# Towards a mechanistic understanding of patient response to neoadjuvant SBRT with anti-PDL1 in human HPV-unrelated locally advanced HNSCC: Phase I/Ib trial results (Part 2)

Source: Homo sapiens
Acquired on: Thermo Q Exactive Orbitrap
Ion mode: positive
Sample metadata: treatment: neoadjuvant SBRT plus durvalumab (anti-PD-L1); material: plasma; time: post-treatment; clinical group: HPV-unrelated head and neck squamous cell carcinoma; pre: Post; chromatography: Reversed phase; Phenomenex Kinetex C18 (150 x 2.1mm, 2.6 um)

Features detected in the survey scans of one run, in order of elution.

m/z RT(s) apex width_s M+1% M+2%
140.082 214 6.9e4 6 - -
179.093 214 3.2e4 6 - -
163.098 214 2.5e4 3 - -
85.040 214 1.6e4 8 - -
197.103 214 3.5e3 8 - -
86.060 214 1.9e3 8 - -
228.232 214 1.5e3 4 - -
99.055 215 3.0e4 4 - -
174.957 215 8.0e3 11 - -
125.107 215 2.3e3 25 - -
254.190 215 1.6e3 6 - -
538.162 215 9.7e3 6 - -
176.953 215 4.9e3 8 - -
218.978 215 4.0e3 9 - -
102.068 215 3.2e3 15 - -
184.112 215 2.4e3 10 - -
103.095 215 2.2e3 16 - -
227.015 215 1.7e3 10 - -
98.096 215 1.2e3 6 - -
90.507 216 6.3e3 9 - -
125.084 216 3.6e3 6 - -
167.998 216 2.3e3 5 - -
132.957 216 1.9e3 13 - -
115.123 216 1.7e3 5 - -
213.142 216 1.4e3 7 - -
273.166 216 1.3e3 3 - -
158.986 216 2.0e3 10 - -
482.404 216 1.6e3 4 - -
110.521 216 1.5e3 8 - -
536.165 217 3.3e4 6 42 -
539.163 217 5.4e3 5 - -
133.032 217 2.6e3 10 - -
172.103 217 2.2e3 7 - -
138.995 217 2.0e3 9 - -
494.324 217 1.8e3 6 - -
144.138 217 1.5e3 5 - -
884.606 217 3.0e3 6 77 -
188.978 217 1.9e3 7 - -
724.526 217 1.7e3 5 - -
109.022 217 1.7e3 7 - -
862.624 218 5.3e3 6 48 -
771.069 218 4.3e3 8 - -
774.541 218 3.5e3 11 44 -
174.090 218 2.8e3 8 - -
548.360 218 1.5e3 5 - -
113.071 218 7.8e4 3 - -
179.093 218 3.0e4 2 - -
216.981 218 1.1e4 11 - -
143.118 218 3.8e3 5 - -
112.519 218 2.7e3 11 - -
214.180 218 1.8e3 6 - -
167.101 218 1.5e3 4 - -
172.133 218 1.1e3 3 - -
81.045 219 1.1e5 2 - -
140.082 219 8.6e4 2 - -
99.055 219 4.0e4 2 - -
163.098 219 3.4e4 2 - -
95.060 219 3.1e4 2 - -
98.071 219 2.7e4 2 - -
104.107 219 2.2e4 3 - -
215.983 219 1.8e4 10 - -
84.044 219 1.6e4 31 - -
71.060 219 1.3e4 2 - -
557.094 219 1.3e4 6 54 33
139.915 219 1.2e4 2 - -
152.082 219 1.2e4 2 - -
149.082 219 1.1e4 3 - -
217.979 219 1.0e4 10 - -
110.071 219 9.5e3 3 - -
122.924 219 7.7e3 7 - -
120.056 219 7.7e3 3 - -
79.990 219 7.6e3 2 - -
135.067 219 6.5e3 5 - -
109.076 219 5.9e3 3 - -
769.558 219 5.8e3 10 90 -
111.522 219 5.8e3 8 - -
123.941 219 5.6e3 6 - -
141.102 219 5.5e3 3 - -
213.983 219 4.7e3 8 - -
127.087 219 4.6e3 3 - -
123.055 219 4.3e3 3 - -
123.092 219 4.2e3 8 - -
87.055 219 4.1e3 4 - -
219.976 219 3.1e3 10 - -
343.286 219 3.1e3 6 - -
752.556 219 3.0e3 7 - -
102.055 219 2.7e3 9 - -
227.154 219 2.7e3 15 - -
155.154 219 2.5e3 14 - -
184.133 219 2.4e3 5 - -
224.988 219 2.3e3 9 - -
120.102 219 2.0e3 13 - -
121.023 219 2.0e3 4 - -
79.021 219 1.9e3 10 - -
93.057 219 1.8e3 12 - -
230.139 219 1.6e3 6 - -
568.337 219 6.0e3 7 - -
753.556 219 3.4e3 13 - -
730.593 219 2.8e3 6 - -
91.504 219 2.4e3 10 - -
797.586 219 2.3e3 5 - -
791.539 219 2.1e3 4 - -
231.251 219 2.1e3 10 - -
245.099 219 1.7e3 5 - -
770.599 219 1.7e3 7 - -
746.508 219 1.3e3 4 - -
268.263 220 3.0e3 8 - -
771.572 220 2.9e3 9 - -
214.253 220 2.2e3 7 - -
130.533 220 2.1e3 12 - -
862.509 220 1.8e3 4 - -
195.157 220 1.7e3 5 - -
186.118 220 1.5e3 5 - -
824.553 221 2.5e3 4 - -
112.519 221 2.3e3 4 - -
799.668 221 2.1e3 4 - -
796.075 221 3.6e3 12 - -
182.018 221 2.8e3 31 - -
792.550 221 2.3e3 7 - -
837.618 221 2.2e3 6 - -
743.067 221 2.0e3 4 - -
185.007 221 1.9e3 7 - -
88.112 222 6.1e4 13 - -
140.082 222 2.8e4 2 - -
179.093 222 1.8e4 2 - -
866.536 222 6.4e3 5 - -
770.509 222 3.4e3 7 - -
636.758 222 3.2e3 13 - -
753.053 222 3.1e3 10 - -
261.130 222 3.0e3 11 - -
399.308 222 1.8e3 3 - -
585.270 223 2.9e4 3 35 -
130.095 223 4.1e3 4 - -
198.862 223 1.6e4 3 - -
163.001 223 9.9e3 3 - -
629.234 223 9.0e3 2 39 -
116.107 223 6.0e3 4 - -
106.001 223 5.3e3 3 - -
233.110 223 4.2e3 14 - -
200.859 223 3.6e3 4 - -
164.998 223 3.4e3 5 - -
215.125 223 3.0e3 5 - -
746.604 223 1.8e3 7 - -
80.948 224 4.0e5 4 - -
74.096 224 3.3e5 4 4 -
89.068 224 1.7e5 7 4 -
82.945 224 1.2e5 4 - -
121.974 224 9.8e4 4 - -
138.906 224 3.2e4 4 - -
123.971 224 3.1e4 4 - -
236.998 224 2.6e4 7 - -
140.903 224 2.3e4 4 - -
88.076 224 2.1e4 5 - -
196.865 224 1.6e4 4 - -
185.115 224 1.4e4 15 - -
190.902 224 1.3e4 4 - -
179.933 224 1.3e4 4 - -
839.512 224 7.3e3 9 - -
254.823 224 5.2e3 4 - -
109.076 224 5.1e3 3 - -
256.820 224 4.8e3 5 - -
65.019 224 4.5e3 4 - -
864.521 224 4.4e3 8 - -
223.884 224 4.3e3 3 - -
841.527 224 3.7e3 5 - -
87.092 224 3.7e3 4 - -
222.862 224 3.6e3 3 - -
99.092 224 2.9e3 17 - -
896.467 224 2.8e3 6 - -
125.084 224 2.2e3 3 - -
232.928 224 2.2e3 3 - -
811.544 224 2.1e3 4 - -
810.537 224 1.8e3 3 - -
758.221 224 1.8e3 7 - -
102.128 224 4.0e5 4 6 -
103.955 224 3.9e5 3 2 42
88.112 224 1.1e5 3 5 -
247.166 224 5.8e4 4 13 -
86.096 224 3.6e4 4 - -
206.894 224 2.4e4 4 - -
208.891 224 1.8e4 3 - -
231.928 224 1.6e4 4 - -
118.122 224 1.6e4 4 - -
194.117 224 1.5e4 3 - -
171.185 224 1.4e4 3 - -
130.159 224 1.2e4 4 - -
150.932 224 1.2e4 3 - -
123.964 224 1.0e4 3 - -
306.819 224 9.7e3 3 - -
316.848 224 9.6e3 3 - -
274.881 224 9.5e3 3 - -
98.919 224 9.2e3 4 - -
181.930 224 8.5e3 4 - -
111.092 224 8.3e3 4 - -
116.143 224 7.8e3 3 - -
116.082 224 7.6e3 3 - -
160.996 224 7.2e3 3 - -
248.860 224 6.9e3 3 - -
106.039 224 6.3e3 4 - -
242.847 224 5.9e3 2 - -
171.943 224 5.9e3 3 - -
204.933 224 5.8e3 3 - -
141.102 224 5.4e3 4 - -
90.091 224 5.4e3 3 - -
135.003 224 4.9e3 4 - -
112.112 224 4.5e3 3 - -
132.987 224 4.0e3 3 - -
276.878 224 3.8e3 4 - -
192.138 224 3.6e3 3 - -
225.915 224 3.6e3 2 - -
142.900 224 3.6e3 4 - -
266.849 224 3.4e3 3 - -
874.553 224 3.2e3 3 - -
125.107 224 3.0e3 7 - -
144.113 224 2.9e3 4 - -
225.881 224 2.8e3 3 - -
897.470 224 2.6e3 3 - -
137.107 224 2.5e3 6 - -
130.097 224 2.2e3 4 - -
115.123 224 1.9e3 2 - -
90.977 225 3.3e5 3 - -
158.964 225 1.4e5 3 - -
69.045 225 1.2e5 3 4 -
153.138 225 1.2e5 3 8 -
226.951 225 1.2e5 3 4 -
216.922 225 9.9e4 3 - -
132.003 225 8.5e4 4 5 -
150.128 225 6.5e4 3 10 -
107.967 225 5.1e4 3 - -
162.907 225 3.9e4 3 - -
203.933 225 3.9e4 4 - -
148.935 225 3.7e4 3 - -
122.096 225 3.6e4 3 9 -
96.922 225 3.6e4 4 - -
218.919 225 3.0e4 3 - -
121.966 225 3.0e4 4 - -
148.993 225 2.3e4 4 - -
136.112 225 2.2e4 3 - -
184.889 225 1.8e4 3 - -
232.896 225 1.6e4 3 - -
294.938 225 1.6e4 3 - -
242.925 225 1.5e4 3 - -
848.537 225 1.4e4 3 55 -
165.925 225 1.3e4 4 - -
176.143 225 1.1e4 3 - -
199.990 225 1.1e4 4 - -
165.113 225 9.9e3 3 - -
220.865 225 9.7e3 4 - -
262.180 225 9.5e3 4 - -
352.897 225 9.2e3 2 - -
174.938 225 9.0e3 3 - -
362.926 225 8.9e3 2 - -
243.941 225 8.8e3 3 - -
308.816 225 8.8e3 3 - -
258.980 225 8.5e3 4 - -
230.894 225 6.9e3 3 - -
354.285 225 6.5e3 5 - -
173.078 225 6.5e3 15 - -
123.941 225 6.3e3 4 - -
258.889 225 6.3e3 2 - -
248.056 225 6.2e3 6 - -
252.876 225 6.0e3 2 - -
342.868 225 5.8e3 2 - -
178.881 225 5.6e3 3 - -
359.240 225 5.5e3 4 - -
708.263 225 5.4e3 2 - -
210.977 225 5.2e3 3 - -
278.824 225 5.1e3 3 - -
234.893 225 5.1e3 2 - -
233.913 225 5.0e3 3 - -
148.112 225 4.6e3 2 - -
137.096 225 4.5e3 4 - -
876.569 225 4.3e3 3 - -
916.526 225 4.1e3 2 - -
318.845 225 3.9e3 2 - -
115.087 225 3.8e3 3 - -
138.102 225 3.8e3 4 - -
754.535 225 3.6e3 10 - -
129.102 225 3.3e3 4 - -
264.852 225 3.2e3 3 - -
783.514 225 3.2e3 7 - -
550.628 225 3.1e3 3 - -
154.880 225 3.1e3 3 - -
78.031 225 3.0e3 4 - -
751.573 225 2.6e3 8 - -
247.884 225 2.6e3 3 - -
244.960 225 2.3e3 4 - -
179.064 225 2.1e3 6 - -
156.877 225 2.1e3 2 - -
780.551 225 1.9e5 3 48 -
304.299 225 8.9e4 2 22 -
230.248 225 7.7e4 2 - -
725.556 225 3.5e4 6 58 -
332.331 225 3.5e4 2 - -
258.279 225 3.1e4 2 - -
173.201 225 3.0e4 2 - -
809.586 225 2.8e4 3 - -
832.582 225 2.4e4 3 53 -
804.551 225 2.4e4 3 - -
194.154 225 2.3e4 3 - -
838.509 225 1.6e4 7 - -
94.065 225 1.5e4 2 - -
796.524 225 1.5e4 3 - -
184.169 225 1.4e4 2 - -
840.524 225 1.1e4 9 - -
128.143 225 1.1e4 2 - -
226.216 225 7.9e3 2 - -
214.253 225 7.7e3 2 - -
79.990 225 7.4e3 3 - -
850.552 225 6.7e3 4 54 -
790.571 225 6.2e3 2 - -
112.896 225 5.7e3 4 - -
782.060 225 5.7e3 10 - -
865.528 225 5.1e3 3 - -
778.535 225 5.0e3 2 - -
250.177 225 4.7e3 9 - -
781.052 225 4.4e3 9 - -
731.604 225 4.4e3 2 - -
867.543 225 4.2e3 6 - -
142.123 225 3.5e3 4 - -
145.170 226 1.1e5 2 - -
100.112 226 6.6e4 2 - -
140.068 226 5.3e4 2 - -
284.331 226 2.2e4 2 - -
542.321 226 2.1e4 3 - -
828.551 226 1.8e4 3 - -
757.556 226 8.2e3 2 - -
812.608 226 6.1e3 2 - -
114.558 227 1.8e5 2 - -
123.049 227 1.2e5 2 - -
192.062 227 8.3e4 2 - -
151.035 227 4.4e5 3 - -
786.599 227 3.9e5 4 - -
164.067 227 3.6e5 5 - -
204.020 227 3.5e5 3 - -
95.044 227 3.4e5 3 - -
137.998 227 2.8e5 16 - -
208.039 227 2.8e5 5 - -
94.545 227 2.5e5 5 - -
336.909 227 2.3e5 4 - -
340.905 227 2.2e5 2 - -
180.044 227 2.1e5 6 - -
223.015 227 1.9e5 2 - -
343.924 227 1.7e5 5 - -
338.907 227 1.5e5 4 - -
113.518 227 1.2e5 1 - -
788.613 227 1.2e5 1 - -
406.249 227 7.1e4 1 - -
399.264 227 6.7e4 2 - -
335.911 227 6.5e4 1 - -
332.916 227 6.4e4 1 - -
133.033 228 4.6e5 2 - -
185.988 228 1.5e5 2 - -
73.532 228 1.4e5 1 - -
332.875 228 6.6e4 1 - -
105.008 228 1.2e5 2 - -
102.535 228 5.1e5 4 - -
116.517 228 2.9e5 4 - -
104.008 228 2.7e5 3 - -
95.003 228 2.6e5 4 - -
131.022 228 2.1e5 11 - -
330.876 228 2.1e5 4 - -
104.955 228 2.0e5 4 - -
161.995 228 1.9e5 5 - -
339.907 228 1.7e5 4 - -
153.948 228 1.7e5 10 - -
86.559 228 1.4e5 3 - -
122.964 228 1.2e5 5 - -
140.962 228 1.2e5 2 - -
104.030 228 1.1e5 6 - -
142.967 228 1.1e5 2 - -
99.013 229 5.4e5 2 - -
296.146 229 4.4e5 4 40 -
195.020 229 4.0e5 17 - -
225.972 229 3.7e5 4 - -
203.021 229 3.1e5 3 - -
113.518 229 2.9e5 2 - -
782.569 229 2.7e5 6 - -
287.632 229 2.4e5 6 - -
297.146 229 2.4e5 3 - -
288.640 229 2.4e5 3 - -
354.931 229 2.3e5 6 - -
221.994 229 2.2e5 9 - -
419.755 229 2.0e5 3 - -
288.633 229 2.0e5 4 - -
186.000 229 2.0e5 3 - -
787.603 229 1.7e5 4 - -
186.943 229 1.7e5 4 - -
146.989 229 1.5e5 8 - -
117.015 229 1.5e5 3 - -
806.568 229 1.5e5 5 - -
130.958 229 1.4e5 2 - -
183.948 229 1.2e5 3 - -
187.997 229 1.0e5 2 - -
784.583 229 5.2e5 3 28 -
90.008 229 4.4e5 2 - -
117.028 229 3.8e5 3 - -
157.994 229 3.2e5 1 - -
810.599 229 2.2e5 4 - -
343.285 229 2.0e5 4 - -
